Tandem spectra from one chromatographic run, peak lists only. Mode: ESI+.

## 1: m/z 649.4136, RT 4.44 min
143.106   2; 235.215   2; 286.167   2; 287.167   2; 293.209   2; 333.205   8; 334.205   2; 335.220   7; 336.227   2; 337.105   44; 337.232   11; 338.108   9; 338.233   2; 347.159   3; 646.413   3; 647.344   15; 647.395   7; 649.413   100.

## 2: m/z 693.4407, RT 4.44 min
209.117   2; 227.119   2; 337.101   3; 347.223   2; 365.228   2; 379.216   2; 380.248   2; 485.319   2; 502.327   2; 505.309   2; 637.380   2; 675.407   2; 690.351   2; 690.394   2; 690.438   3; 691.367   11; 691.439   4; 693.440   100.

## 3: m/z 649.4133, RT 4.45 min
227.126   1; 265.140   2; 333.204   2; 335.154   2; 335.185   2; 337.105   36; 337.234   3; 338.099   3; 339.108   2; 646.364   2; 646.425   2; 647.355   5; 647.409   6; 649.413   100.

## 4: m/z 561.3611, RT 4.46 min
155.119   1; 171.100   1; 293.204   1; 301.179   1; 321.118   1; 334.198   1; 345.208   2; 359.218   1; 361.199   1; 399.240   1; 445.257   1; 459.270   1; 525.382   1; 541.345   1; 543.385   1; 543.418   1; 559.331   3; 561.359   100.

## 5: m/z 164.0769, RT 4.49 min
105.030   100; 106.031   8; 164.078   35.

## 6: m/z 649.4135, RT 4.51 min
121.101   1; 133.082   1; 179.106   1; 199.122   1; 206.104   1; 283.180   1; 307.188   1; 307.227   1; 321.236   1; 337.105   12; 338.110   3; 365.135   3; 481.571   1; 646.400   1; 647.406   3; 647.432   4; 647.862   1; 649.412   100.

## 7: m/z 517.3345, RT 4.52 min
129.089   1; 155.097   1; 177.107   2; 189.115   1; 217.145   1; 258.281   2; 330.239   1; 343.246   2; 355.206   2; 357.222   2; 369.181   1; 371.247   3; 373.218   1; 499.325   3; 501.332   1; 515.286   2; 515.357   8; 517.336   100.

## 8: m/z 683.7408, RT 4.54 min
89.058   4; 133.082   9; 166.089   8; 177.111   9; 188.105   6; 221.139   7; 337.107   18; 338.106   15; 339.109   5; 365.136   27; 366.140   36; 367.145   6; 680.462   25; 681.390   12; 681.465   9; 681.744   16; 682.078   17; 683.735   100.

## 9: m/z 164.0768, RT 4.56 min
105.030   100; 106.033   12; 164.077   38.

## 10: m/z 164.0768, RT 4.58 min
105.029   100; 106.033   10; 164.077   36.

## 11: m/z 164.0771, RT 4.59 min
105.029   100; 106.033   13; 164.076   36.

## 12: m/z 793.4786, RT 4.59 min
89.055   4; 133.083   7; 165.091   1; 175.097   2; 177.111   5; 193.116   1; 199.125   2; 221.137   4; 247.205   3; 265.163   2; 287.178   2; 291.230   2; 760.484   1; 782.482   1; 790.462   3; 790.991   18; 791.495   20; 793.473   100.

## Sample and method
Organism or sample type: Homo sapiens
Instrument: maXis
Study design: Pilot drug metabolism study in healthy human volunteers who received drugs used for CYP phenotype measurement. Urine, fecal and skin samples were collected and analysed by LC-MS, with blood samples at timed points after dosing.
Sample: material: skin; clinical group: healthy
Project: DrugMetabolism
Repository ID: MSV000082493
